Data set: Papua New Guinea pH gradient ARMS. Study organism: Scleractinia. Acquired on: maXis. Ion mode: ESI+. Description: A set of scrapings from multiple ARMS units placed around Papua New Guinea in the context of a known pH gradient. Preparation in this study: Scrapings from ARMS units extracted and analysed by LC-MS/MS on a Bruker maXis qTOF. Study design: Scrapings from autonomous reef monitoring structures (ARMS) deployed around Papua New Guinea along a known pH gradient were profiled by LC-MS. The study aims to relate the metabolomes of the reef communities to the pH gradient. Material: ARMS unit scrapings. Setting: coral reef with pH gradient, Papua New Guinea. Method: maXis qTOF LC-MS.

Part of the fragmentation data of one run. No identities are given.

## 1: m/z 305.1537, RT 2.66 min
top [50-100%]	119.081 / 153.054 / 160.069 / 172.956 / 183.009 / 205.034 / 218.896 / 223.913 / 237.901 / 244.170 / 246.233 / 257.029 / 262.915 / 280.893

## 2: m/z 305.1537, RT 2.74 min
top [50-100%]	305.157
high [20-50%]	173.018
mid [5-20%]	97.065 / 109.103 / 134.069 / 145.015 / 185.107 / 186.896 / 186.918 / 195.924 / 226.900 / 227.884 / 228.880 / 228.919

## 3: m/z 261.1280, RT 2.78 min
top [50-100%]	261.129
high [20-50%]	95.088 / 119.084 / 124.999 / 161.092 / 161.135 / 199.849 / 202.154 / 207.168 / 216.939 / 218.940 / 224.056 / 236.956 / 244.205

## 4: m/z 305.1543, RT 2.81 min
top [50-100%]	305.157
mid [5-20%]	131.017 / 152.186 / 156.075 / 175.056 / 186.945 / 190.939 / 195.083 / 202.913 / 231.014 / 234.914 / 252.939 / 257.988 / 284.010

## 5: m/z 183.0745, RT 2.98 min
top [50-100%]	101.949
high [20-50%]	104.033 / 146.965
mid [5-20%]	107.088 / 115.965 / 116.970 / 117.038 / 117.978 / 125.986 / 126.071 / 127.978 / 139.055 / 161.064 / 169.051

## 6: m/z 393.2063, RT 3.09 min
top [50-100%]	393.209
low [0-5%]	91.054 / 182.969 / 199.140 / 201.012 / 207.050 / 211.108 / 243.105 / 247.052 / 248.957 / 255.131 / 270.023 / 280.949 / 322.141

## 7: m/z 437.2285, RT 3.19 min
top [50-100%]	120.073 / 166.048 / 173.076 / 199.098 / 209.040 / 219.073 / 236.087 / 241.104 / 277.110 / 285.091 / 311.097 / 318.029 / 360.351 / 393.135

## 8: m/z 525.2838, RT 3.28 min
top [50-100%]	525.287
mid [5-20%]	116.066 / 169.085 / 212.138 / 283.105 / 321.281 / 337.129 / 347.063 / 356.943 / 360.800 / 374.199 / 427.656 / 437.182 / 462.310

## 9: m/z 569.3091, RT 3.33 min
top [50-100%]	569.311
mid [5-20%]	187.051 / 187.108 / 197.126 / 228.092 / 291.029 / 343.122 / 355.125 / 364.898 / 399.995 / 400.859 / 401.190 / 402.191 / 495.788

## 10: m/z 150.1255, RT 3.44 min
top [50-100%]	134.096 / 135.104
mid [5-20%]	104.009 / 106.063 / 107.073 / 118.067 / 120.080 / 121.081 / 122.100 / 131.136 / 133.078 / 136.108 / 148.106 / 150.126

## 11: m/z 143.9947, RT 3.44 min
top [50-100%]	117.057
high [20-50%]	90.049 / 103.956 / 104.005
mid [5-20%]	107.044 / 115.966 / 116.051 / 122.015
low [0-5%]	91.056

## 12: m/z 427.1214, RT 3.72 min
top [50-100%]	188.117 / 427.124
mid [5-20%]	158.084 / 187.113 / 189.124 / 230.131 / 250.968 / 252.012 / 271.126 / 318.164 / 319.169 / 333.175 / 348.205 / 412.097

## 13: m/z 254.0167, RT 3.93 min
top [50-100%]	247.004 / 254.019
high [20-50%]	117.997 / 152.946 / 175.100 / 179.030 / 193.037 / 194.927 / 206.051 / 225.982 / 238.000 / 239.992 / 245.003 / 248.126

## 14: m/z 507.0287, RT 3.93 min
top [50-100%]	505.028
high [20-50%]	131.003 / 174.101 / 236.981 / 252.014 / 268.021 / 270.899 / 323.181 / 437.877 / 489.000 / 492.017
mid [5-20%]	255.099 / 408.981 / 433.979

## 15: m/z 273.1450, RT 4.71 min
top [50-100%]	107.085 / 244.132
high [20-50%]	115.052 / 158.930 / 176.938 / 191.148 / 193.126 / 197.107 / 203.092 / 212.107 / 222.138 / 231.138 / 235.120 / 262.134

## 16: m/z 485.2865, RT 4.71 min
top [50-100%]	389.403 / 412.286 / 413.293
high [20-50%]	153.089 / 232.887 / 262.922 / 337.103 / 359.671 / 383.067 / 435.200 / 438.219 / 442.052 / 452.215 / 483.288

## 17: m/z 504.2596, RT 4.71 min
top [50-100%]	504.260
high [20-50%]	136.058
mid [5-20%]	105.034 / 173.010 / 217.937 / 229.037 / 240.910 / 256.861 / 267.081 / 323.171 / 440.827 / 449.207 / 501.210 / 502.466

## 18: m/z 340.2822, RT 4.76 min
top [50-100%]	340.285
high [20-50%]	235.873 / 252.236 / 322.273
mid [5-20%]	142.123 / 149.135 / 151.079 / 169.101 / 193.162 / 196.197 / 229.115 / 242.931 / 248.082 / 270.199

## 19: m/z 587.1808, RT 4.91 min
top [50-100%]	587.188
mid [5-20%]	158.968 / 173.078 / 195.106 / 308.952 / 327.129 / 344.118 / 373.237 / 391.090 / 450.279 / 463.903 / 498.274 / 567.864 / 585.299

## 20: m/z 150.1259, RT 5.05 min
top [50-100%]	134.097 / 135.103
high [20-50%]	150.127
mid [5-20%]	93.076 / 106.063 / 109.089 / 118.065 / 120.081 / 136.107
low [0-5%]	104.047 / 107.088 / 121.088 / 122.094 / 138.945

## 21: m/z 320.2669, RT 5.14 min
top [50-100%]	278.247 / 320.266
high [20-50%]	279.248
mid [5-20%]	95.089 / 105.069 / 121.100 / 123.110 / 155.000 / 160.885 / 162.941 / 195.019 / 227.056 / 276.239 / 304.254

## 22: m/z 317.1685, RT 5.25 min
top [50-100%]	109.064 / 110.072 / 122.065 / 136.089 / 147.072 / 162.102 / 201.886 / 207.033 / 222.910 / 223.059 / 236.173 / 249.203 / 278.244 / 301.253

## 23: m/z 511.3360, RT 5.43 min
top [50-100%]	511.342
mid [5-20%]	107.969 / 184.077 / 195.136 / 197.121 / 281.086 / 281.834 / 296.189 / 317.199 / 332.961 / 422.801 / 424.804 / 439.228 / 477.152

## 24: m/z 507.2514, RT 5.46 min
top [50-100%]	507.258
mid [5-20%]	90.981 / 107.088 / 119.092 / 146.062 / 179.092 / 207.088 / 216.175 / 233.152 / 236.935 / 372.830 / 406.161 / 438.874 / 449.300

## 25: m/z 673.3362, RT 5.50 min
top [50-100%]	673.340
high [20-50%]	211.148 / 351.258 / 392.863 / 490.830 / 671.424
mid [5-20%]	145.104 / 231.211 / 239.149 / 276.236 / 289.937 / 432.253 / 473.152 / 564.793

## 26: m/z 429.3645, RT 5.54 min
top [50-100%]	116.071 / 352.287 / 429.371
high [20-50%]	114.054 / 117.075 / 309.184 / 370.293
mid [5-20%]	142.050 / 158.080 / 209.950 / 243.093 / 306.272 / 326.299 / 364.892

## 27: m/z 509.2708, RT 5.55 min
top [50-100%]	509.273
high [20-50%]	107.088
mid [5-20%]	107.967 / 184.067 / 247.146 / 283.173 / 320.188 / 338.256 / 339.164 / 367.294 / 399.189 / 420.166 / 443.972 / 507.311

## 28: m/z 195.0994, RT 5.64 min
top [50-100%]	121.027
high [20-50%]	46.954 / 95.051
mid [5-20%]	97.971 / 120.130 / 123.036 / 128.989 / 138.961 / 140.038 / 144.090 / 149.058 / 149.902 / 150.048 / 151.108

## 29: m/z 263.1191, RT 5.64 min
top [50-100%]	131.001 / 261.131
high [20-50%]	112.991 / 147.029 / 149.012 / 156.036 / 200.111 / 203.024 / 215.021 / 259.047
mid [5-20%]	107.086 / 149.100 / 153.003 / 237.945

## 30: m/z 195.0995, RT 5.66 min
top [50-100%]	95.050 / 121.028
mid [5-20%]	93.032 / 95.086 / 99.977 / 122.031 / 123.075 / 129.070 / 139.041 / 149.058 / 150.065 / 167.063 / 193.093
low [0-5%]	95.105

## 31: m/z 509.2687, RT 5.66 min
top [50-100%]	509.273
high [20-50%]	442.246
mid [5-20%]	97.064 / 142.940 / 245.263 / 263.086 / 297.139 / 309.159 / 314.872 / 383.882 / 391.343 / 419.061 / 444.760 / 472.370

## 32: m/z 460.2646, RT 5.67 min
top [50-100%]	119.085
high [20-50%]	135.078 / 285.243
mid [5-20%]	107.967 / 129.057 / 167.970 / 221.931 / 241.120 / 243.139 / 253.764 / 301.035 / 347.231 / 373.292 / 403.863

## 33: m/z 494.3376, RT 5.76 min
top [50-100%]	184.073
mid [5-20%]	104.106 / 121.098 / 123.042 / 133.064 / 186.072 / 236.149 / 305.164 / 311.282 / 314.125 / 324.750 / 343.055 / 458.329 / 474.398

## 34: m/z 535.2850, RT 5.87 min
top [50-100%]	535.289
mid [5-20%]	533.289
low [0-5%]	179.062 / 185.039 / 185.129 / 191.139 / 195.100 / 318.121 / 347.226 / 369.188 / 387.222 / 405.415 / 407.140 / 422.248

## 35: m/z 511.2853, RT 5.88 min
top [50-100%]	511.288
mid [5-20%]	109.102 / 121.103 / 128.122 / 149.096 / 158.957 / 159.121 / 175.140 / 224.102 / 258.198 / 259.201 / 275.056 / 401.210 / 411.283

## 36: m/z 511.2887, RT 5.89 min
top [50-100%]	511.293
high [20-50%]	280.169
mid [5-20%]	224.109 / 232.152 / 281.175 / 309.232 / 411.267
low [0-5%]	107.969 / 156.035 / 177.161 / 307.125 / 351.244 / 370.103 / 447.324

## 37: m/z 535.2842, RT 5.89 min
top [50-100%]	535.290
high [20-50%]	533.283
mid [5-20%]	132.106 / 139.018 / 142.939 / 206.069 / 231.898 / 271.133 / 287.135 / 309.173 / 331.159 / 401.307 / 419.293 / 421.244

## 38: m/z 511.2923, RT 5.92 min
top [50-100%]	511.289
mid [5-20%]	99.044 / 133.101 / 134.097 / 171.084 / 194.925 / 224.109 / 239.134 / 239.193 / 280.175 / 283.173 / 365.211 / 396.878 / 414.146

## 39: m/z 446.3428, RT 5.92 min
top [50-100%]	111.047 / 158.960 / 162.112 / 186.926 / 210.972 / 221.054 / 236.153 / 237.149 / 253.098 / 266.909 / 371.149 / 381.267 / 444.437
high [20-50%]	238.158

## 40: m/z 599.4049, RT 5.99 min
top [50-100%]	165.087 / 507.350 / 599.410
high [20-50%]	151.074 / 159.116 / 209.152 / 213.157 / 221.156 / 222.161 / 233.151 / 281.186 / 286.187 / 299.202 / 508.340

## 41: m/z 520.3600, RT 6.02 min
top [50-100%]	184.072
high [20-50%]	104.108 / 520.362
mid [5-20%]	105.107 / 109.064 / 123.117 / 125.004 / 214.934 / 216.105 / 252.908 / 335.217 / 337.275 / 356.215 / 481.228

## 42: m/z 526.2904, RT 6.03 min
top [50-100%]	385.274 / 481.230
high [20-50%]	155.009 / 386.280 / 463.221 / 482.235
mid [5-20%]	121.098 / 129.070 / 143.083 / 145.096 / 147.123 / 216.058 / 278.161 / 451.181

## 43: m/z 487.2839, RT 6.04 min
top [50-100%]	487.289
high [20-50%]	147.081 / 195.002 / 228.062 / 275.954 / 299.916 / 431.272
mid [5-20%]	186.072 / 242.921 / 290.839 / 325.292 / 332.090 / 333.201 / 445.216

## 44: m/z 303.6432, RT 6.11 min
top [50-100%]	94.074 / 104.108 / 107.088 / 133.101 / 134.028 / 143.085 / 169.101 / 175.032 / 192.038 / 204.888 / 210.973 / 240.098 / 243.925 / 247.109

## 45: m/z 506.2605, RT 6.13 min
top [50-100%]	506.267
high [20-50%]	184.074
mid [5-20%]	104.109 / 181.127 / 185.080 / 242.097 / 293.162 / 311.253 / 331.267 / 397.155 / 417.298 / 444.258 / 471.284 / 503.311

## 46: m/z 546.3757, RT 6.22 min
top [50-100%]	546.378
high [20-50%]	184.075
mid [5-20%]	185.083 / 441.291 / 529.337
low [0-5%]	107.971 / 144.101 / 145.103 / 223.101 / 236.152 / 318.090 / 442.297 / 459.260 / 467.881

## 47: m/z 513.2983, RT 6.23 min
top [50-100%]	98.985 / 107.966 / 134.997 / 158.965 / 213.047 / 226.951 / 236.139 / 246.912 / 285.041 / 299.090 / 322.074 / 359.177 / 404.799 / 429.292

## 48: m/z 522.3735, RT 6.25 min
top [50-100%]	522.381
high [20-50%]	184.071
mid [5-20%]	100.112 / 125.001 / 177.166 / 179.039 / 207.096 / 236.148 / 442.501 / 460.235 / 461.256
low [0-5%]	205.071 / 395.052 / 404.075

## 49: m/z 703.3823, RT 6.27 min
top [50-100%]	703.390
high [20-50%]	410.338
mid [5-20%]	226.947 / 229.999 / 294.204 / 335.224 / 370.202 / 375.054 / 386.925 / 404.262 / 414.222 / 500.078 / 619.847 / 657.729

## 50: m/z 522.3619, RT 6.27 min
top [50-100%]	184.072
mid [5-20%]	104.090 / 121.103 / 165.085 / 236.147 / 237.145 / 265.253 / 269.124 / 291.172 / 378.310 / 417.307 / 462.395 / 483.261 / 504.378

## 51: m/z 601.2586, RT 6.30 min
top [50-100%]	601.258
mid [5-20%]	249.186 / 265.255 / 346.114 / 349.283 / 357.130 / 375.226 / 405.221 / 446.287 / 463.143 / 510.204 / 521.745 / 545.276 / 585.425

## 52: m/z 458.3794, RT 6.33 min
top [50-100%]	458.385
high [20-50%]	145.077 / 276.920 / 391.140
mid [5-20%]	191.175 / 195.075 / 199.030 / 236.139 / 241.116 / 265.136 / 346.915 / 373.129 / 384.340 / 399.233

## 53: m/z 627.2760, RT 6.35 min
top [50-100%]	539.265 / 609.270 / 627.284
high [20-50%]	288.924 / 533.257 / 536.251 / 538.265
mid [5-20%]	200.954 / 358.129 / 441.212 / 445.335 / 592.267 / 610.279 / 625.423

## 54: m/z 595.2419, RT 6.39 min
top [50-100%]	595.251
high [20-50%]	282.977
mid [5-20%]	130.124 / 148.987 / 149.145 / 246.956 / 295.204 / 313.204 / 507.253 / 509.330 / 518.233 / 528.333 / 535.229 / 559.215

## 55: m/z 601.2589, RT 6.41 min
top [50-100%]	601.264
mid [5-20%]	123.122 / 169.070 / 211.146 / 241.104 / 279.181 / 288.920 / 332.007 / 345.020 / 364.241 / 365.142 / 371.221 / 431.216 / 576.840

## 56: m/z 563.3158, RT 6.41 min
top [50-100%]	563.321
mid [5-20%]	104.109 / 357.151 / 431.186 / 561.344
low [0-5%]	105.110 / 119.085 / 132.100 / 177.108 / 203.112 / 401.275 / 440.030 / 471.046 / 546.361

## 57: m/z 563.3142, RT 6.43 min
top [50-100%]	563.319
mid [5-20%]	104.106 / 119.081 / 145.102 / 147.016 / 169.044 / 235.134 / 276.904 / 303.013 / 307.153 / 319.183 / 334.903 / 507.252 / 561.317

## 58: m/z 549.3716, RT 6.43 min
top [50-100%]	549.374
high [20-50%]	184.068 / 487.375
mid [5-20%]	104.110 / 105.071 / 175.949 / 176.986 / 201.122 / 263.189 / 393.262 / 396.837 / 421.251 / 421.276 / 531.380

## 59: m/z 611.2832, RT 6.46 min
top [50-100%]	611.289
mid [5-20%]	175.148 / 284.910 / 299.101 / 374.161 / 385.865 / 413.211 / 467.322 / 492.272 / 500.832 / 507.248 / 518.801 / 565.288 / 567.294

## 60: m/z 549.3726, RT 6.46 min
top [50-100%]	184.072 / 236.148
high [20-50%]	100.115 / 107.082 / 178.036 / 181.097 / 272.925 / 337.136 / 380.695 / 385.201 / 399.475 / 417.132 / 449.254 / 463.219
